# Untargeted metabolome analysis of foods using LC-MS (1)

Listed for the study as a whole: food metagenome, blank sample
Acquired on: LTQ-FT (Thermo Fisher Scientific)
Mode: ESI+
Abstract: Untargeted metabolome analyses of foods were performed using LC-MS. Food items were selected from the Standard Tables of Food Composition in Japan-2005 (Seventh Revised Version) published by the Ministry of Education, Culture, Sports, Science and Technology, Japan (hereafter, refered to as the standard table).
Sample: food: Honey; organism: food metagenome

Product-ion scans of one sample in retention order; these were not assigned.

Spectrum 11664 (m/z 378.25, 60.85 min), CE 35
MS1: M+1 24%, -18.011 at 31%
```
#1 144.8169(19)
#2 158.9978(11)
#3 206.7751(10)
#4 222.1661(9)
#5 255.0667(15)
#6 258.0425(17)
#7 287.7336(30)
#8 333.3071(12)
#9 337.0674(12)
#10 342.2857(31)
#11 342.9471(41)
#12 360.0330(100)
#13 361.1934(59)
#14 368.9663(26)
```

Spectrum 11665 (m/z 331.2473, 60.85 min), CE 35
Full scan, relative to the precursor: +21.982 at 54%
```
#1 227.0343(3)
#2 277.2829(11)
#3 295.1826(24)
#4 313.1012(100)
```

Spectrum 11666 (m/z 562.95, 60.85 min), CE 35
```
#1 339.2392(31)
#2 365.2390(16)
#3 381.7479(21)
#4 401.3867(13)
#5 411.3198(36)
#6 473.3834(17)
#7 503.3481(12)
#8 515.5494(11)
#9 517.2142(16)
#10 518.2955(33)
#11 526.3067(15)
#12 527.2645(16)
#13 544.2636(100)
#14 545.3931(68)
```

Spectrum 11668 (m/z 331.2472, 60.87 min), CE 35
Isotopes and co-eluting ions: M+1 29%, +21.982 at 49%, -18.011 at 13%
```
#1 96.9941(3)
#2 226.9517(4)
#3 241.1782(10)
#4 252.8741(3)
#5 271.0707(3)
#6 277.2521(12)
#7 295.0433(39)
#8 313.1904(100)
```

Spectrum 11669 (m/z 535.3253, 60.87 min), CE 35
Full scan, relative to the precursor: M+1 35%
```
#1 191.0650(17)
#2 335.2817(16)
#3 375.2663(16)
#4 386.4113(45)
#5 396.8043(17)
#6 427.2535(25)
#7 436.2708(19)
#8 446.1248(15)
#9 489.7192(24)
#10 499.4435(22)
#11 504.6679(55)
#12 518.2075(100)
#13 519.2185(16)
#14 520.2924(18)
```

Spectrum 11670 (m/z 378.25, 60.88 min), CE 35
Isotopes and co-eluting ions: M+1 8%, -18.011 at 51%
```
#1 114.9395(9)
#2 129.1175(9)
#3 141.0793(10)
#4 161.0491(11)
#5 167.0098(10)
#6 288.1777(37)
#7 307.1124(14)
#8 324.2308(12)
#9 329.2895(8)
#10 342.7730(23)
#11 350.2849(15)
#12 360.2413(100)
#13 361.2154(25)
#14 369.2655(20)
```

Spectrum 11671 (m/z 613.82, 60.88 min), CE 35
```
#1 238.2581(34)
#2 413.3826(57)
#3 445.7844(18)
#4 452.8362(20)
#5 461.1808(37)
#6 476.1252(20)
#7 487.1548(25)
#8 497.4766(100)
#9 511.9737(21)
#10 528.4895(69)
#11 546.6172(27)
#12 581.6796(33)
#13 590.4274(99)
#14 595.2451(89)
```

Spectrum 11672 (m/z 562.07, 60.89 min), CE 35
```
#1 309.2673(10)
#2 312.1747(15)
#3 333.7114(24)
#4 361.3793(13)
#5 381.3234(9)
#6 399.4272(9)
#7 417.2899(17)
#8 451.7596(10)
#9 458.9457(10)
#10 509.4391(10)
#11 516.5999(14)
#12 543.4379(31)
#13 544.2370(100)
#14 546.9740(12)
```

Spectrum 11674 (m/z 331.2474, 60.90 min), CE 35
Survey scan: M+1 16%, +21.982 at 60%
```
#1 227.0140(4)
#2 277.1404(12)
#3 295.1637(38)
#4 313.1580(100)
```

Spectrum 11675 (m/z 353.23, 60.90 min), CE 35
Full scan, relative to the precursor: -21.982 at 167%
```
#1 207.1874(7)
#2 209.1997(40)
#3 223.2660(6)
#4 251.2240(5)
#5 253.1791(8)
#6 265.2047(29)
#7 277.1307(5)
#8 291.2974(5)
#9 293.2961(14)
#10 298.7266(13)
#11 307.1394(17)
#12 309.2199(5)
#13 317.1949(5)
#14 335.0971(100)
```

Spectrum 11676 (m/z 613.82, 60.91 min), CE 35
```
#1 279.0122(34)
#2 359.2347(29)
#3 369.2592(30)
#4 374.2037(25)
#5 452.0052(37)
#6 471.6979(38)
#7 515.2421(75)
#8 528.5924(22)
#9 541.5373(33)
#10 552.8937(33)
#11 568.9883(31)
#12 571.2435(50)
#13 576.8323(33)
#14 595.4658(100)
```

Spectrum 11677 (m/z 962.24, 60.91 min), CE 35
```
#1 625.4514(18)
#2 646.8981(26)
#3 767.3697(33)
#4 826.1695(15)
#5 907.6771(100)
#6 916.5227(35)
#7 926.7371(39)
#8 944.0381(14)
#9 944.7751(53)
#10 952.6381(71)
```

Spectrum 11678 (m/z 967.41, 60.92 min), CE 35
```
#1 457.8307(22)
#2 531.9722(10)
#3 691.9074(22)
#4 692.7139(54)
#5 830.0867(100)
#6 861.5394(35)
#7 900.9451(15)
#8 942.9805(55)
```

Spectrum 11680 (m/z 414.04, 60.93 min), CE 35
```
#1 241.1411(8)
#2 245.1718(7)
#3 269.2380(6)
#4 299.2578(6)
#5 301.1877(9)
#6 324.1270(100)
#7 325.2678(11)
#8 351.3795(8)
#9 354.1602(7)
#10 368.0839(9)
#11 377.3997(9)
#12 378.3285(9)
#13 395.3053(72)
#14 396.2262(33)
```

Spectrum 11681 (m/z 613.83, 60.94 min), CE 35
```
#1 241.9210(90)
#2 439.2771(43)
#3 517.1157(25)
#4 553.2245(44)
#5 554.4748(100)
#6 555.4672(52)
#7 577.7625(97)
```

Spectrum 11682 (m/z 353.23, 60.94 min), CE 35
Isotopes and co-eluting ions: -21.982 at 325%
```
#1 170.9235(5)
#2 209.1842(24)
#3 251.2210(5)
#4 263.1221(14)
#5 265.2374(28)
#6 293.1255(8)
#7 295.2734(9)
#8 309.3244(6)
#9 311.1337(5)
#10 321.2582(5)
#11 325.3339(5)
#12 335.2274(100)
#13 336.0614(19)
#14 345.0190(5)
```

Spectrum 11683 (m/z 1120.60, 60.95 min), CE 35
```
#1 562.8064(45)
#2 565.9655(37)
#3 629.6542(29)
#4 766.0011(23)
#5 782.6317(58)
#6 784.2247(51)
#7 878.0990(17)
#8 979.4583(40)
#9 990.0616(100)
#10 1076.3232(17)
```

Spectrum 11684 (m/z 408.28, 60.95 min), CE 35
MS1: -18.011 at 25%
```
#1 169.0178(3)
#2 186.1128(6)
#3 266.1873(2)
#4 318.2698(4)
#5 330.1976(4)
#6 348.2545(7)
#7 354.7242(3)
#8 362.0782(7)
#9 364.2669(10)
#10 372.3823(3)
#11 380.3396(2)
#12 390.2398(100)
#13 391.3226(24)
```

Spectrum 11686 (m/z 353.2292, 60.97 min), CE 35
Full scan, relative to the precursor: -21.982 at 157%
```
#1 209.1381(30)
#2 211.2455(13)
#3 227.0546(6)
#4 236.1730(7)
#5 262.8126(12)
#6 265.2919(52)
#7 277.2240(6)
#8 278.9660(10)
#9 288.7234(6)
#10 291.0082(12)
#11 293.2415(12)
#12 302.9858(11)
#13 307.1574(6)
#14 335.3351(100)
```

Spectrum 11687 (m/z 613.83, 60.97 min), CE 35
```
#1 355.1686(26)
#2 411.3978(28)
#3 425.3756(22)
#4 479.0118(21)
#5 488.8655(18)
#6 509.3484(30)
#7 522.1557(21)
#8 522.8666(22)
#9 528.3495(27)
#10 529.2863(26)
#11 578.1362(19)
#12 595.2894(100)
#13 596.4349(92)
#14 604.5203(23)
```

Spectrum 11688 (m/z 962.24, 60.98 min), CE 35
```
#1 386.8514(59)
#2 761.1907(100)
#3 800.4651(59)
#4 943.3518(34)
```

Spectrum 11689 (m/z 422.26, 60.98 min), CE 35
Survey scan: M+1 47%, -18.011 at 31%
```
#1 261.0549(25)
#2 269.2555(24)
#3 293.2020(26)
#4 331.7518(32)
#5 348.3011(19)
#6 353.7073(22)
#7 362.0980(17)
#8 369.2931(29)
#9 376.1603(49)
#10 378.1458(20)
#11 386.8217(90)
#12 403.6612(57)
#13 404.3678(100)
#14 405.3304(64)
```

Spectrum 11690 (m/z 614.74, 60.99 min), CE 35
```
#1 309.0493(13)
#2 397.4509(52)
#3 420.3674(23)
#4 443.1509(75)
#5 450.4400(19)
#6 461.3171(16)
#7 493.2130(9)
#8 524.2115(26)
#9 529.4957(47)
#10 570.4853(41)
#11 577.1850(58)
#12 579.5839(13)
#13 596.2286(22)
#14 597.2478(100)
```

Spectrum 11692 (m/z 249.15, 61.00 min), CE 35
```
#1 114.8682(7)
#2 119.0712(3)
#3 147.0694(6)
#4 149.1251(3)
#5 173.0129(28)
#6 189.1154(3)
#7 193.0832(2)
#8 203.0485(10)
#9 213.2584(2)
#10 231.0109(100)
```

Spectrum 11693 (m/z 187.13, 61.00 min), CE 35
```
#1 95.0407(3)
#2 104.8629(3)
#3 127.0279(26)
#4 142.9686(2)
#5 145.0203(15)
#6 146.0019(2)
#7 166.1580(15)
#8 168.9299(100)
```

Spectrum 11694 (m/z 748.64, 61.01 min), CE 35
```
#1 343.2737(30)
#2 385.3232(21)
#3 534.9409(69)
#4 550.1500(95)
#5 568.3204(90)
#6 586.7022(37)
#7 641.6201(38)
#8 694.2491(42)
#9 709.7983(42)
#10 726.3525(27)
#11 730.5126(62)
#12 731.4933(39)
#13 734.2971(19)
#14 742.6436(100)
```

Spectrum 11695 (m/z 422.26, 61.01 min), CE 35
```
#1 172.9138(10)
#2 201.9977(14)
#3 269.9400(13)
#4 333.1846(15)
#5 337.2699(14)
#6 351.3745(15)
#7 354.3744(10)
#8 376.2627(63)
#9 386.2630(23)
#10 386.9699(29)
#11 391.0528(26)
#12 404.3519(100)
#13 405.3330(19)
#14 413.8661(13)
```

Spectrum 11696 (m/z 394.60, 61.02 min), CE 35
```
#1 122.0245(15)
#2 136.0223(13)
#3 223.1042(13)
#4 227.1327(29)
#5 248.9331(16)
#6 251.2727(35)
#7 264.2978(25)
#8 304.8842(19)
#9 322.3585(12)
#10 339.2811(10)
#11 351.2521(26)
#12 359.4209(9)
#13 369.2469(14)
#14 377.3158(100)
```

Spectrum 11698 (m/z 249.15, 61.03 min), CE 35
```
#1 112.9781(3)
#2 115.0142(8)
#3 116.9207(3)
#4 147.0107(7)
#5 172.9332(17)
#6 175.0477(5)
#7 179.0027(2)
#8 202.9490(9)
#9 213.1602(4)
#10 231.0439(100)
```

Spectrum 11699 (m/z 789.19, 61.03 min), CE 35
```
#1 309.1574(35)
#2 417.2527(14)
#3 444.3027(21)
#4 501.0923(30)
#5 522.3189(18)
#6 563.3911(47)
#7 624.5665(29)
#8 744.2495(100)
#9 760.5522(43)
#10 770.8360(85)
#11 771.6180(36)
```

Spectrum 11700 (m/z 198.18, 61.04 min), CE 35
```
#1 80.9162(64)
#2 82.9313(100)
#3 93.0581(53)
#4 96.8963(53)
#5 106.9721(72)
#6 111.0714(47)
#7 113.9925(30)
#8 121.0675(51)
#9 127.9290(38)
#10 135.1488(28)
#11 142.0988(88)
#12 163.1475(38)
#13 168.0304(44)
#14 180.0505(95)
```

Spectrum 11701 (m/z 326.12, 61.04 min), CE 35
```
#1 151.1328(8)
#2 162.8568(8)
#3 236.1250(11)
#4 259.9231(6)
#5 268.3305(10)
#6 269.2656(100)
#7 270.2613(18)
#8 278.2556(6)
#9 280.1558(6)
#10 289.9733(24)
#11 307.2949(5)
#12 308.2119(28)
#13 308.9048(8)
#14 311.2547(5)
```

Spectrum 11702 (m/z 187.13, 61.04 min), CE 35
```
#1 119.0288(2)
#2 124.8596(3)
#3 127.0279(45)
#4 131.0214(2)
#5 145.1527(3)
#6 145.9655(4)
#7 150.8588(5)
#8 159.0940(2)
#9 165.9909(4)
#10 169.0213(100)
#11 170.0985(2)
```

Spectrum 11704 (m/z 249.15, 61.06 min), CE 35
```
#1 114.8432(5)
#2 119.0614(4)
#3 147.0097(7)
#4 173.0642(21)
#5 174.8976(4)
#6 188.9981(2)
#7 203.2136(8)
#8 213.1984(2)
#9 231.0003(100)
```

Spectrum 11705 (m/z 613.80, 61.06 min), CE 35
```
#1 313.2826(46)
#2 370.1370(42)
#3 400.7393(72)
#4 431.1957(45)
#5 443.3589(44)
#6 444.3567(44)
#7 446.0525(56)
#8 529.9816(49)
#9 552.6037(39)
#10 553.4047(83)
#11 576.7647(45)
#12 595.3544(67)
#13 596.2326(51)
#14 604.6042(100)
```

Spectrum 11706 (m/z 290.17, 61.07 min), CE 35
```
#1 191.0785(4)
#2 200.0337(100)
#3 272.1387(7)
#4 272.9371(4)
#5 281.1606(20)
```

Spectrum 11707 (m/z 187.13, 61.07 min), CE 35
```
#1 91.1065(4)
#2 109.1149(3)
#3 127.0547(45)
#4 140.9582(3)
#5 145.9343(5)
#6 151.0566(7)
#7 156.9466(15)
#8 166.0551(4)
#9 167.0790(3)
#10 168.8951(100)
#11 169.9240(6)
```

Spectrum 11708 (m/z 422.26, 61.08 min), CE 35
```
#1 181.9380(12)
#2 332.1546(25)
#3 337.3184(16)
#4 354.4070(21)
#5 362.0361(10)
#6 369.3106(22)
#7 376.1700(13)
#8 378.3873(11)
#9 384.0881(11)
#10 386.8280(59)
#11 391.0328(24)
#12 403.3979(22)
#13 404.3032(100)
#14 405.2856(21)
```

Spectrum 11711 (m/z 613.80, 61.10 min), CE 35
```
#1 313.1645(25)
#2 324.2057(27)
#3 425.9874(27)
#4 449.3145(44)
#5 468.2097(28)
#6 515.3448(22)
#7 522.8499(35)
#8 553.4302(37)
#9 554.3265(31)
#10 561.7016(27)
#11 568.9294(35)
#12 570.6198(29)
#13 595.3360(100)
#14 596.4036(39)
```

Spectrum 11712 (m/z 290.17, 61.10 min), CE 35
```
#1 191.1843(4)
#2 200.0280(100)
#3 272.3389(10)
#4 281.1429(15)
```

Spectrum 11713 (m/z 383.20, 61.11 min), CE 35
```
#1 192.9696(16)
#2 235.2269(13)
#3 269.1250(14)
#4 292.9833(15)
#5 295.2207(55)
#6 309.2281(19)
#7 311.1390(21)
#8 316.8262(13)
#9 323.2476(17)
#10 337.2305(29)
#11 339.4055(14)
#12 341.9830(26)
#13 364.1913(23)
#14 365.2431(100)
```

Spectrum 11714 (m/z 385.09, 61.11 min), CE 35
```
#1 195.0676(6)
#2 240.7574(11)
#3 258.8580(9)
#4 277.1031(31)
#5 291.2802(5)
#6 293.2971(5)
#7 294.9045(70)
#8 297.2351(5)
#9 306.9867(12)
#10 325.1206(56)
#11 337.0309(8)
#12 348.9285(27)
#13 366.3801(12)
#14 367.1466(100)
```

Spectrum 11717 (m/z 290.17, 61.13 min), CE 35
```
#1 191.1254(2)
#2 200.0384(100)
#3 272.2747(5)
#4 273.1901(3)
#5 281.0908(14)
```

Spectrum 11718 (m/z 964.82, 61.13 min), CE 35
```
#1 525.4421(32)
#2 843.4902(100)
#3 917.7578(39)
```

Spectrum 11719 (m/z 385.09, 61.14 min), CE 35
```
#1 253.0413(5)
#2 258.9366(11)
#3 271.2798(6)
#4 277.0772(26)
#5 295.0557(67)
#6 307.1207(7)
#7 309.1656(7)
#8 311.2351(10)
#9 325.0709(63)
#10 326.1451(8)
#11 338.0833(5)
#12 349.1575(36)
#13 367.2330(100)
#14 377.0486(5)
```

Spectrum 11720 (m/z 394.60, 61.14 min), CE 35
```
#1 181.0924(7)
#2 213.0419(7)
#3 294.1697(5)
#4 304.2032(6)
#5 304.8135(5)
#6 307.2363(10)
#7 335.2793(22)
#8 348.1797(10)
#9 349.2344(10)
#10 351.1546(4)
#11 358.2701(11)
#12 366.2813(6)
#13 376.2469(28)
#14 377.3750(100)
```

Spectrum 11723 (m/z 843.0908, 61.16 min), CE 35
```
#1 399.3403(21)
#2 455.3629(13)
#3 642.1118(32)
#4 697.9776(22)
#5 700.3710(48)
#6 720.4582(20)
#7 752.6393(39)
#8 757.4486(42)
#9 780.5379(12)
#10 796.2953(25)
#11 806.4520(20)
#12 819.3616(7)
#13 825.5385(100)
```

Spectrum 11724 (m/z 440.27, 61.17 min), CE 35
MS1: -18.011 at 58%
```
#1 164.0406(13)
#2 306.3650(13)
#3 325.1740(13)
#4 360.3275(24)
#5 365.9423(21)
#6 385.2690(18)
#7 387.1060(17)
#8 394.3370(64)
#9 412.5026(12)
#10 419.3515(42)
#11 421.4805(56)
#12 422.3587(100)
#13 423.1052(45)
#14 430.4032(13)
```

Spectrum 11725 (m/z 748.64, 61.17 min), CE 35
```
#1 407.1270(21)
#2 439.3553(64)
#3 524.9606(25)
#4 576.4668(13)
#5 595.3158(14)
#6 647.8083(31)
#7 664.2540(24)
#8 684.1557(15)
#9 713.1547(100)
#10 718.6769(35)
#11 730.4155(25)
#12 731.5345(53)
```

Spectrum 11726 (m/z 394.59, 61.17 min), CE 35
```
#1 133.1182(9)
#2 176.8147(7)
#3 205.2576(7)
#4 239.2701(12)
#5 271.1810(19)
#6 306.2654(24)
#7 312.2710(11)
#8 335.2950(17)
#9 336.7235(7)
#10 339.2087(14)
#11 359.0845(11)
#12 376.2847(89)
#13 377.2365(100)
#14 385.4545(14)
```

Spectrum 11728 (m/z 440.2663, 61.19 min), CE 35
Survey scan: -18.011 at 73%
```
#1 280.7016(24)
#2 285.1492(21)
#3 351.0383(47)
#4 355.9036(27)
#5 379.4221(28)
#6 386.9792(34)
#7 394.3992(56)
#8 395.2383(29)
#9 404.3514(45)
#10 405.0461(34)
#11 419.2738(35)
#12 421.7383(83)
#13 422.3564(100)
#14 423.1914(95)
```

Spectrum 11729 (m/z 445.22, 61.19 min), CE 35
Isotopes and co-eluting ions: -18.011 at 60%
```
#1 283.2025(29)
#2 287.2181(21)
#3 297.2594(27)
#4 323.1757(16)
#5 329.1602(14)
#6 333.3974(21)
#7 350.9352(14)
#8 355.0309(13)
#9 371.9768(17)
#10 373.4231(26)
#11 396.1017(20)
#12 399.0694(100)
#13 409.1205(28)
#14 417.2434(14)
```

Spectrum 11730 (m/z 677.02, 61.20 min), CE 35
```
#1 403.0371(44)
#2 411.0062(33)
#3 496.2401(39)
#4 520.1078(28)
#5 532.5302(58)
#6 544.3708(38)
#7 586.5532(83)
#8 616.0452(33)
#9 622.9382(73)
#10 630.0919(21)
#11 641.4247(20)
#12 654.4478(100)
#13 658.5887(81)
#14 667.3888(42)
```

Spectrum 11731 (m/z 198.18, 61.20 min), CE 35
```
#1 69.0227(18)
#2 80.9471(45)
#3 82.9949(47)
#4 94.9242(24)
#5 97.0990(47)
#6 107.0515(27)
#7 114.0074(21)
#8 120.9537(18)
#9 128.1471(21)
#10 142.0593(16)
#11 154.0467(23)
#12 163.1167(22)
#13 168.1068(27)
#14 180.0747(100)
```

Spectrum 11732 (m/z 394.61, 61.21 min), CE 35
```
#1 162.9833(8)
#2 212.8922(6)
#3 304.3703(35)
#4 307.0164(6)
#5 324.0921(7)
#6 327.0498(7)
#7 334.2315(11)
#8 335.3784(10)
#9 338.0767(11)
#10 349.0526(14)
#11 353.2281(6)
#12 377.4023(100)
#13 378.4682(7)
#14 390.2315(11)
```

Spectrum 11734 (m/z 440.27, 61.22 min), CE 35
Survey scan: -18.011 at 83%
```
#1 171.0222(28)
#2 211.0828(21)
#3 233.2544(27)
#4 292.7982(15)
#5 339.9510(12)
#6 349.9627(34)
#7 352.3199(15)
#8 353.6503(17)
#9 387.1880(24)
#10 392.3331(12)
#11 394.4347(12)
#12 405.0236(86)
#13 422.1678(100)
#14 423.4157(30)
```

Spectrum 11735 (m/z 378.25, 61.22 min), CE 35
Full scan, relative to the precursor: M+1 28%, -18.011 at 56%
```
#1 191.2393(15)
#2 197.0998(16)
#3 198.0930(18)
#4 223.8846(18)
#5 231.0357(27)
#6 252.9825(17)
#7 282.2519(30)
#8 288.1402(62)
#9 289.0685(19)
#10 347.2525(36)
#11 348.1391(16)
#12 360.2585(100)
#13 361.1667(51)
#14 369.0158(26)
```

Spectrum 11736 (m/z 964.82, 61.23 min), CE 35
```
#1 517.4009(26)
#2 800.0241(88)
#3 823.5900(22)
#4 918.1017(7)
#5 920.5374(7)
#6 928.2841(100)
#7 946.6160(16)
```

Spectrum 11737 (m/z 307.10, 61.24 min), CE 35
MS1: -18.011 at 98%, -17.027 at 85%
```
#1 145.0787(29)
#2 217.1213(6)
#3 231.0815(6)
#4 243.1215(10)
#5 247.1704(8)
#6 252.8717(9)
#7 261.2492(20)
#8 265.3182(8)
#9 270.9306(33)
#10 276.8980(10)
#11 279.1119(11)
#12 282.7924(7)
#13 289.1033(100)
#14 297.9046(14)
```

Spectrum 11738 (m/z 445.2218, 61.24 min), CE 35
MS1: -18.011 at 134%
```
#1 295.2042(17)
#2 297.2482(14)
#3 324.3119(20)
#4 329.2604(19)
#5 339.0006(18)
#6 342.9427(38)
#7 359.2523(21)
#8 368.8272(14)
#9 379.1991(16)
#10 398.9399(100)
#11 399.8078(18)
#12 427.3359(90)
#13 428.4340(32)
#14 437.1048(24)
```

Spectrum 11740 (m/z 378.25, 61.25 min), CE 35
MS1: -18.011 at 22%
```
#1 150.9712(27)
#2 166.9508(42)
#3 175.1249(59)
#4 209.2573(27)
#5 268.3188(26)
#6 283.1141(27)
#7 288.0548(46)
#8 289.1776(24)
#9 333.1801(28)
#10 341.3546(30)
#11 342.8014(64)
#12 360.2746(69)
#13 361.2993(100)
#14 363.3867(37)
```

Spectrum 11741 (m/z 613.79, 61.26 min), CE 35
```
#1 263.0481(62)
#2 277.2501(41)
#3 350.2349(31)
#4 351.8071(21)
#5 353.3834(81)
#6 385.2429(38)
#7 480.7067(48)
#8 484.0325(45)
#9 521.6907(39)
#10 523.2722(100)
#11 540.4312(56)
#12 553.0687(24)
#13 595.3565(99)
#14 596.5113(27)
```

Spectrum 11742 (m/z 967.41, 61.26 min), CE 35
```
#1 823.4764(22)
#2 895.6882(29)
#3 953.0408(100)
```

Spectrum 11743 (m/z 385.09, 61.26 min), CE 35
```
#1 235.1328(6)
#2 253.0977(6)
#3 259.0110(9)
#4 264.9867(9)
#5 271.1131(7)
#6 276.9232(44)
#7 294.3333(16)
#8 295.0657(39)
#9 297.2956(9)
#10 310.2115(7)
#11 325.0519(35)
#12 339.3189(8)
#13 348.9646(43)
#14 367.1053(100)
```

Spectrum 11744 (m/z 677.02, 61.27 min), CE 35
```
#1 286.0107(36)
#2 377.2010(49)
#3 413.3477(30)
#4 450.3298(28)
#5 494.3912(100)
#6 511.2753(16)
#7 514.3461(15)
#8 515.2809(32)
#9 526.5946(89)
#10 548.4243(41)
#11 630.6736(74)
#12 658.2546(40)
#13 659.5217(55)
#14 667.8132(93)
```

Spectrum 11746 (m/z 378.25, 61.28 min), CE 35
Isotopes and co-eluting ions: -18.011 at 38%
```
#1 144.9905(12)
#2 152.8236(19)
#3 175.0929(13)
#4 241.1802(9)
#5 288.1013(36)
#6 289.0239(13)
#7 318.2850(9)
#8 321.0989(12)
#9 329.2262(15)
#10 341.9810(13)
#11 342.7382(20)
#12 343.3683(9)
#13 360.1467(100)
#14 361.2506(40)
```

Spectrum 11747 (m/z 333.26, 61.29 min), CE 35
```
#1 234.0817(8)
#2 237.0506(4)
#3 243.1875(14)
#4 273.0107(4)
#5 279.2638(10)
#6 287.1150(4)
#7 289.2883(2)
#8 290.3622(2)
#9 297.0984(80)
#10 315.1436(100)
#11 318.2697(3)
#12 324.2840(48)
```

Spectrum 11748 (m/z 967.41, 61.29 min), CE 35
```
#1 457.2667(35)
#2 618.2924(52)
#3 700.9597(78)
#4 725.1779(17)
#5 758.5459(21)
#6 851.7337(84)
#7 936.9454(100)
#8 949.3914(70)
```

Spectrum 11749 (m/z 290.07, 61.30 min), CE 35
```
#1 200.0238(100)
#2 224.1507(5)
#3 241.1299(2)
#4 272.2037(7)
#5 273.1238(4)
#6 281.2151(15)
```

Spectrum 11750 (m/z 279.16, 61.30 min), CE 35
```
#1 147.1230(4)
#2 148.8888(13)
#3 175.1187(6)
#4 193.0332(3)
#5 205.0893(35)
#6 215.1790(5)
#7 222.9424(4)
#8 224.8795(3)
#9 233.0363(19)
#10 235.2682(10)
#11 237.0851(7)
#12 238.1231(8)
#13 243.2829(25)
#14 261.0962(100)
```

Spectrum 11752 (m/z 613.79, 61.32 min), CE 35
```
#1 351.1719(19)
#2 358.1854(22)
#3 370.2910(25)
#4 374.2501(55)
#5 395.1741(30)
#6 431.4674(21)
#7 435.6757(38)
#8 460.2859(41)
#9 548.0803(20)
#10 570.1151(21)
#11 571.4992(23)
#12 577.6808(19)
#13 585.2151(60)
#14 595.4106(100)
```

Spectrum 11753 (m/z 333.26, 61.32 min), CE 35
```
#1 137.1791(3)
#2 234.1543(3)
#3 236.9247(5)
#4 242.9288(5)
#5 261.1896(3)
#6 273.0981(2)
#7 279.2151(9)
#8 287.2632(3)
#9 297.1418(100)
#10 315.1716(100)
#11 316.3158(3)
#12 324.2225(47)
```

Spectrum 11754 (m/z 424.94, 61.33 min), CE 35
```
#1 231.0912(7)
#2 233.2621(9)
#3 247.0180(8)
#4 251.0361(7)
#5 270.1193(7)
#6 306.2216(10)
#7 360.7816(9)
#8 362.2451(8)
#9 368.3578(9)
#10 379.0409(13)
#11 381.2872(7)
#12 397.0294(13)
#13 406.3203(100)
#14 407.2680(62)
```

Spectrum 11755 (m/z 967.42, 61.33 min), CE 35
```
#1 522.5352(34)
#2 683.5441(96)
#3 740.3275(36)
#4 907.9250(76)
#5 931.3663(36)
#6 950.4658(67)
#7 952.1203(100)
```

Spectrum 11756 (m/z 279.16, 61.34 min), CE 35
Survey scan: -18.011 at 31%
```
#1 149.0335(6)
#2 166.8390(9)
#3 174.9827(6)
#4 198.1192(5)
#5 201.0176(14)
#6 204.8530(59)
#7 217.0734(7)
#8 225.1366(11)
#9 233.0475(15)
#10 237.1787(10)
#11 237.9708(6)
#12 243.1979(25)
#13 261.1719(100)
#14 269.9443(7)
```

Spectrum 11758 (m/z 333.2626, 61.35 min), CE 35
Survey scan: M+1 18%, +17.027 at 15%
```
#1 237.0335(4)
#2 242.8412(6)
#3 279.1880(10)
#4 287.2060(4)
#5 289.2289(3)
#6 297.1822(100)
#7 305.1892(3)
#8 315.0425(98)
#9 324.2157(31)
```

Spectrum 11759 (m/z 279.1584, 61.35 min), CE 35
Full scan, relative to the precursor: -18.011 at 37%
```
#1 149.0999(12)
#2 161.1265(7)
#3 166.8357(12)
#4 173.0092(4)
#5 175.1922(11)
#6 189.0763(9)
#7 203.1229(6)
#8 221.0233(8)
#9 233.0055(18)
#10 234.9958(5)
#11 237.2542(9)
#12 243.0456(21)
#13 250.9363(4)
#14 261.1155(100)
```

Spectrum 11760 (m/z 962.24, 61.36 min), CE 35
```
#1 621.9615(19)
#2 630.2536(25)
#3 746.4763(40)
#4 761.8242(50)
#5 765.5923(29)
#6 782.1826(71)
#7 847.4395(38)
#8 883.1933(100)
#9 943.5928(81)
#10 944.4720(11)
#11 952.9142(70)
```

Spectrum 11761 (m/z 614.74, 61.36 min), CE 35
```
#1 218.0704(18)
#2 315.0294(33)
#3 443.3248(19)
#4 450.1616(22)
#5 468.1108(25)
#6 520.9138(24)
#7 524.1094(21)
#8 536.9799(43)
#9 543.5515(42)
#10 575.4355(27)
#11 587.1678(37)
#12 596.5346(100)
#13 597.2626(36)
#14 600.7662(60)
```

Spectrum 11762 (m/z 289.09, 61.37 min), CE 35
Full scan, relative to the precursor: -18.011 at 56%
```
#1 91.9166(7)
#2 126.9630(46)
#3 162.9452(13)
#4 165.0141(7)
#5 166.0733(9)
#6 169.1300(9)
#7 194.9138(8)
#8 203.0625(7)
#9 211.0435(13)
#10 217.1830(10)
#11 253.1345(15)
#12 271.1277(100)
#13 272.1614(13)
#14 280.0891(34)
```

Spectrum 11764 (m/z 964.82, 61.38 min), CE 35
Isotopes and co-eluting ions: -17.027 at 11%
```
#1 498.0061(75)
#2 637.4560(61)
#3 766.9877(41)
#4 946.3697(100)
```

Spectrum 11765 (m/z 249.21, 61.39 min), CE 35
```
#1 116.8818(7)
#2 146.9189(13)
#3 172.8669(50)
#4 174.1144(4)
#5 174.7895(13)
#6 185.0965(3)
#7 192.8676(3)
#8 203.0234(7)
#9 222.0421(3)
#10 231.0101(100)
```

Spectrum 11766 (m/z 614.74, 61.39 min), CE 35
```
#1 371.7012(62)
#2 395.9730(38)
#3 411.4980(42)
#4 435.4984(30)
#5 450.5158(76)
#6 465.5434(70)
#7 468.2599(27)
#8 555.4297(38)
#9 556.1099(26)
#10 578.1801(71)
#11 591.6164(47)
#12 596.2680(100)
#13 605.7025(28)
#14 606.3237(62)
```

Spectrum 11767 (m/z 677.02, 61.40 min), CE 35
```
#1 371.0976(33)
#2 394.3157(23)
#3 466.9771(34)
#4 485.2560(24)
#5 594.8875(24)
#6 612.3278(43)
#7 616.0325(21)
#8 617.4018(28)
#9 622.6354(22)
#10 640.4122(24)
#11 655.4940(19)
#12 658.4511(100)
#13 659.4042(54)
#14 667.6679(21)
```

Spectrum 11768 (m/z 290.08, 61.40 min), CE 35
```
#1 191.0841(4)
#2 200.0018(100)
#3 272.1295(5)
#4 272.9944(2)
#5 281.0875(20)
```

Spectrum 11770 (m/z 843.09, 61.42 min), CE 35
```
#1 409.1240(12)
#2 650.4357(18)
#3 690.3787(17)
#4 746.8483(100)
#5 768.8430(7)
#6 805.1168(9)
#7 805.9236(56)
#8 806.5698(40)
#9 815.6525(86)
#10 824.2505(27)
#11 834.1861(16)
```

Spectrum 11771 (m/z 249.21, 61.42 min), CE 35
```
#1 147.0116(7)
#2 159.0624(6)
#3 165.0690(3)
#4 172.9826(70)
#5 175.1010(4)
#6 178.8973(3)
#7 189.0050(4)
#8 192.9357(5)
#9 202.9962(8)
#10 205.1830(6)
#11 207.9574(3)
#12 212.8539(4)
#13 221.1850(3)
#14 231.0452(100)
```

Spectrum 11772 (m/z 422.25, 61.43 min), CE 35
```
#1 227.0965(26)
#2 269.2402(53)
#3 283.2706(24)
#4 297.2101(31)
#5 332.8419(35)
#6 351.2805(20)
#7 358.4232(16)
#8 374.2727(12)
#9 386.3927(45)
#10 387.3221(40)
#11 390.4695(98)
#12 391.2831(14)
#13 404.3484(100)
#14 405.3355(43)
```

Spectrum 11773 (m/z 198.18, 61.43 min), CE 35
```
#1 68.9317(57)
#2 82.9379(52)
#3 92.9799(25)
#4 94.9219(24)
#5 97.0364(74)
#6 99.9014(26)
#7 107.0379(28)
#8 110.9460(28)
#9 114.0333(28)
#10 125.0625(21)
#11 128.0561(26)
#12 163.0562(21)
#13 167.9480(21)
#14 179.9443(100)
```

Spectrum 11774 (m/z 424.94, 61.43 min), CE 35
```
#1 272.1158(11)
#2 295.2939(11)
#3 334.1043(17)
#4 334.9974(30)
#5 352.4338(14)
#6 363.2022(14)
#7 365.3012(12)
#8 369.2605(14)
#9 370.4022(11)
#10 379.4662(24)
#11 381.0042(12)
#12 388.0942(26)
#13 406.0797(72)
#14 407.3189(100)
```

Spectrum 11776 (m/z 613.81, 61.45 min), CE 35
```
#1 402.2138(27)
#2 441.4280(41)
#3 486.4554(29)
#4 504.1411(31)
#5 513.1520(23)
#6 522.5176(38)
#7 540.0889(42)
#8 569.9605(97)
#9 572.1314(85)
#10 584.7088(31)
#11 595.5049(100)
#12 596.3900(62)
#13 605.4906(35)
#14 606.7487(43)
```
